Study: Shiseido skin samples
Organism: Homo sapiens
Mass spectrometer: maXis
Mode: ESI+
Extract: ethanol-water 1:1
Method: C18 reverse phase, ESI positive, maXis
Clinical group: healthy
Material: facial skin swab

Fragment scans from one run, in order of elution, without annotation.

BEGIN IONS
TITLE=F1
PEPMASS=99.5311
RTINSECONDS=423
88.0231 100
79.0178 59
97.0275 36
91.0300 25
97.0153 24
END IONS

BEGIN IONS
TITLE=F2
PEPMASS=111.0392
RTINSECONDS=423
97.0275 100
88.0240 66
79.0185 62
92.9848 44
END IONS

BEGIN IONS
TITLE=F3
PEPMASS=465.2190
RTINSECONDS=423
465.2195 100
289.2042 84
403.2697 72
315.2171 57
446.8420 53
374.8183 48
269.1741 45
354.3212 36
419.8475 33
359.2472 32
END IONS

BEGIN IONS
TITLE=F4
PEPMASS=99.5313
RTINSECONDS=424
88.0228 100
97.0268 32
79.0038 28
79.0187 25
82.9227 9
END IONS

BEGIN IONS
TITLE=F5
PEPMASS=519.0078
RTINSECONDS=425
507.4969 100
498.4865 49
507.9857 43
517.3860 33
516.4933 25
363.1697 20
516.1119 19
498.5208 19
391.1768 18
490.2578 17
END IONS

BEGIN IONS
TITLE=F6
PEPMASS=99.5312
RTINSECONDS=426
88.0236 100
97.0303 98
79.0195 46
87.0034 38
91.0254 33
END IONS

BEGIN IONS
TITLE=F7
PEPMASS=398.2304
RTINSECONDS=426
149.0220 100
232.9315 79
150.0312 64
356.9391 60
281.8936 56
274.8841 52
242.9042 47
272.9900 44
299.9015 44
190.9568 43
END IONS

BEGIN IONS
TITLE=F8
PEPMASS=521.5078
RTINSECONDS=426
507.5023 100
498.4945 56
511.4445 34
321.8681 27
516.7928 26
395.9846 23
493.9750 22
404.4889 22
509.0118 22
177.0040 21
END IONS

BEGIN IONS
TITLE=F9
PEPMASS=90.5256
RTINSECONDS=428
88.0235 100
79.0198 73
81.5193 30
79.6045 20
END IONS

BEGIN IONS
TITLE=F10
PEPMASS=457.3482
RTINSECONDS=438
457.3434 100
455.3381 53
402.1557 15
385.0028 15
370.8871 13
229.2003 12
360.8705 11
129.0529 11
230.9360 11
313.2675 11
END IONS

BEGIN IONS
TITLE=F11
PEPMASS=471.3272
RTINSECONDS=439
471.3307 100
469.3703 25
468.3129 10
302.9174 9
332.8046 9
246.0396 9
248.9166 7
438.1436 7
431.8437 7
451.3116 7
END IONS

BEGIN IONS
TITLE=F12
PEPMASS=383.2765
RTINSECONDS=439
335.2919 100
366.8476 95
337.1873 93
362.8077 84
267.0528 79
294.8486 78
338.2096 74
303.9325 63
343.1914 63
194.9255 62
END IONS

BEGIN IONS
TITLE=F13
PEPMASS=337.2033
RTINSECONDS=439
337.2071 100
319.1967 29
317.2453 19
318.2184 17
283.2644 17
320.1988 16
291.8590 15
261.1574 14
151.1477 14
317.1917 13
END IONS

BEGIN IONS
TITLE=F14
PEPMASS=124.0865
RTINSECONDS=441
124.0858 100
123.0905 24
124.0370 4
END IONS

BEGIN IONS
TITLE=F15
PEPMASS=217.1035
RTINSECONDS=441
217.1061 100
81.0704 22
131.0009 11
200.9150 7
END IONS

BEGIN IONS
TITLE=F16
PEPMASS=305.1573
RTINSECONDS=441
305.1555 100
164.9383 9
289.1707 7
263.1739 6
233.0439 4
249.1842 4
279.1593 4
END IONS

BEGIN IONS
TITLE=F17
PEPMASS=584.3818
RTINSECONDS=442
584.3821 100
581.8835 26
311.3056 20
582.3614 19
437.2373 17
166.0961 16
249.1095 15
159.0598 14
283.2637 13
327.2201 12
END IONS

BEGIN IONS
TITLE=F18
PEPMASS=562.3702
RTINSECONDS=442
562.3674 100
559.4214 51
560.4229 31
292.8855 24
331.8910 19
362.3292 18
473.7281 17
427.2652 16
436.3468 16
313.2012 16
END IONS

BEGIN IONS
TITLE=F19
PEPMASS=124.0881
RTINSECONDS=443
124.0871 100
86.9720 13
END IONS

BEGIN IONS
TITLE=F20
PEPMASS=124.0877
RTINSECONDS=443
124.0875 100
107.0596 10
END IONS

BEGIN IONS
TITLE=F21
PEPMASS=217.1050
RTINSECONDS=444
217.1036 100
213.6255 11
200.9739 5
END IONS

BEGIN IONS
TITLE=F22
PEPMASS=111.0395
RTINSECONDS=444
97.0278 100
88.0237 83
79.0166 66
92.9458 59
100.0380 22
92.0201 20
END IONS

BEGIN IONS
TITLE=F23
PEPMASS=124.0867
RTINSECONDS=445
124.0878 100
106.0027 15
END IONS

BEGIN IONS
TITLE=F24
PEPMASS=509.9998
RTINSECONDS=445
498.4887 100
507.5003 55
493.2889 38
338.1020 35
499.5071 29
506.8177 26
452.2837 26
343.8730 23
252.9026 22
496.5829 20
END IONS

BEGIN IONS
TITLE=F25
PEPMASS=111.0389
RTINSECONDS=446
79.0174 100
91.0266 75
END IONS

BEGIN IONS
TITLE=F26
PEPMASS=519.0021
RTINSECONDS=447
507.4966 100
451.4891 66
516.3986 39
183.1323 30
515.8610 29
245.8483 28
139.1132 27
508.0039 26
498.9956 24
252.9475 23
END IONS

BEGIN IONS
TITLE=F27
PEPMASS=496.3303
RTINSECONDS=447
496.3314 100
430.8280 14
177.1090 12
343.1746 11
476.8131 11
494.2711 11
286.2238 11
493.3212 11
468.8390 10
183.0788 10
END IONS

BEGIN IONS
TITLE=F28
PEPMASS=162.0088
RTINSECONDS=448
162.0061 100
125.9807 26
125.9663 17
END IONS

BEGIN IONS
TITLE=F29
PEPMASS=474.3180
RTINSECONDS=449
474.3198 100
307.1096 72
251.0470 58
363.1628 44
450.8578 38
364.1747 37
430.8398 33
409.8392 32
471.2915 31
187.1185 30
END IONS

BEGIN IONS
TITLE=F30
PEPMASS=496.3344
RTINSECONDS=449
496.3279 100
214.9273 42
435.3195 33
177.1163 26
320.9150 23
233.0748 22
494.3720 22
292.8954 22
198.2290 19
319.1823 19
END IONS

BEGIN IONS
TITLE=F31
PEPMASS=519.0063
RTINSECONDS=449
507.4977 100
498.4820 41
518.9999 36
516.9914 23
516.3698 21
416.0423 21
385.2872 19
371.2128 18
249.0036 16
168.9743 16
END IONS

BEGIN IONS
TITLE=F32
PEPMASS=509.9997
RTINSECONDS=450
507.4957 100
341.2858 67
507.2938 65
376.2297 63
347.9361 59
421.4861 58
321.9274 57
508.0060 57
331.2205 55
233.0022 54
END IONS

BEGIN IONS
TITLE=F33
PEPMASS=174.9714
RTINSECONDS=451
174.9713 100
160.0721 30
158.0753 5
END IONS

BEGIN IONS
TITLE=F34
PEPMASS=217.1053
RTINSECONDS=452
217.1043 100
215.1572 15
135.0536 11
END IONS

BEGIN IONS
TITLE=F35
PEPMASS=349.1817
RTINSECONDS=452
349.1826 100
331.2970 30
323.8746 29
313.2162 27
224.8888 23
320.8962 16
331.2060 14
347.2912 4
END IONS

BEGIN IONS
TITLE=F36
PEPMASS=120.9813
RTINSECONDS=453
84.9584 100
120.9836 34
85.9666 18
END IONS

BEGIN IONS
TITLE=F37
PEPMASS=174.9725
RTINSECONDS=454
174.9719 100
145.0055 18
END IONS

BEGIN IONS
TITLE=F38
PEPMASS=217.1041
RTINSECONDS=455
217.1051 100
204.9352 8
150.8582 8
169.1157 8
209.0706 7
192.9724 7
192.9973 7
200.9291 6
END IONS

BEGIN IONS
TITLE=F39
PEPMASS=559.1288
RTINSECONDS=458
559.1303 100
557.3701 32
438.8397 24
90.0607 19
400.8499 18
434.6722 18
400.8847 17
162.0016 16
224.9964 15
478.7844 15
END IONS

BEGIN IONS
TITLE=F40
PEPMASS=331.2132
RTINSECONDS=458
331.2110 100
328.9219 26
275.1695 22
287.2439 22
183.0668 21
113.1301 18
299.9483 18
95.0253 14
303.2828 13
308.9121 13
END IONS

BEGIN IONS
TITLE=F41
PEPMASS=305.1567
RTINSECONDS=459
305.1556 100
205.1152 4
END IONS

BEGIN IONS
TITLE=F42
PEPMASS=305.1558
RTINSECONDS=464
305.1582 100
162.9150 10
259.9114 8
263.8880 7
303.1412 6
286.2825 5
END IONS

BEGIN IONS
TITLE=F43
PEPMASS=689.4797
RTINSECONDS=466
689.4808 100
405.1998 5
459.8413 4
687.5220 4
496.7743 3
308.1927 3
405.2335 3
379.1904 3
524.3326 3
433.2449 3
END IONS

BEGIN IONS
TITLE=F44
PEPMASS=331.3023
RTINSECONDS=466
105.0735 100
81.0333 93
251.0755 77
152.1488 75
95.0162 71
215.0857 69
295.2864 67
322.9005 63
309.8761 60
314.0712 17
END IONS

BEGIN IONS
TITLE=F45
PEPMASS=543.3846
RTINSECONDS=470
543.3869 100
498.4916 10
532.0095 8
375.1943 8
203.1438 8
485.3842 8
129.0901 7
333.1897 7
507.5026 7
249.9857 6
END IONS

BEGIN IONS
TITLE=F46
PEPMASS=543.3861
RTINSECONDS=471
543.3875 100
374.7320 10
485.3772 8
424.2144 7
117.0881 7
500.7675 7
193.1635 6
515.4511 6
492.7891 5
522.8694 5
END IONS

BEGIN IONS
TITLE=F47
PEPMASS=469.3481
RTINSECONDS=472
469.3522 100
369.3043 10
193.0753 8
253.1871 7
294.8672 6
467.3563 6
229.0116 5
452.7813 4
404.3354 4
END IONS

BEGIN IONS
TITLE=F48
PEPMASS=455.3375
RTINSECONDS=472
455.3372 100
452.9996 6
436.7107 5
247.1075 4
249.0918 4
435.1435 3
281.2207 3
329.8943 2
447.7537 1
END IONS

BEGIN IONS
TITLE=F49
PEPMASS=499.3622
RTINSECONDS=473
499.3587 100
453.2469 10
482.9875 9
440.3795 8
489.8065 8
369.2481 7
450.8192 7
386.8792 7
256.1591 7
218.9311 7
END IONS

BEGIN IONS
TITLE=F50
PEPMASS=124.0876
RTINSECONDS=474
124.0862 100
123.0927 31
124.0409 6
123.9633 2
END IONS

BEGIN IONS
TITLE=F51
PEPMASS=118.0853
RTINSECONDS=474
118.0875 100
100.0273 18
END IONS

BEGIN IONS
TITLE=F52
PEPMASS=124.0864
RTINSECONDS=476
124.0869 100
88.9531 7
END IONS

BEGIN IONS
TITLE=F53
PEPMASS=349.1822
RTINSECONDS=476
349.1861 100
331.3050 44
274.1093 20
209.1331 17
332.3072 16
293.1581 12
292.9003 11
229.0937 11
347.2492 5
250.8060 4
END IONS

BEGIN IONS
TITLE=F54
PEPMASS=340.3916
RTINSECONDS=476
340.3906 100
318.8875 12
192.9265 9
291.2215 2
END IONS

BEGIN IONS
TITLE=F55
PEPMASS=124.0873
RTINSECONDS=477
124.0868 100
107.2332 4
END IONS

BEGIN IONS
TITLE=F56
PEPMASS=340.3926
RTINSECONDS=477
340.3917 100
190.9098 8
298.9094 7
END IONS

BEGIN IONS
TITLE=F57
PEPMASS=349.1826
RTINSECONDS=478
349.1828 100
331.3113 39
280.9348 29
299.9910 25
320.9044 25
245.1026 21
311.8667 20
332.3001 18
347.2818 18
307.2461 13
END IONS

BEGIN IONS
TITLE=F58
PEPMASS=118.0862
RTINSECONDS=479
118.0869 100
111.6558 3
END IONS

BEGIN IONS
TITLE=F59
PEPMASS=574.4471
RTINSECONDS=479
574.4486 100
258.1712 86
184.1284 30
259.1699 26
572.3304 25
402.3364 23
458.8237 23
228.1558 22
383.3275 18
559.4620 18
END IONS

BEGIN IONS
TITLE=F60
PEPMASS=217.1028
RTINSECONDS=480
217.1043 100
184.0975 9
135.0533 7
END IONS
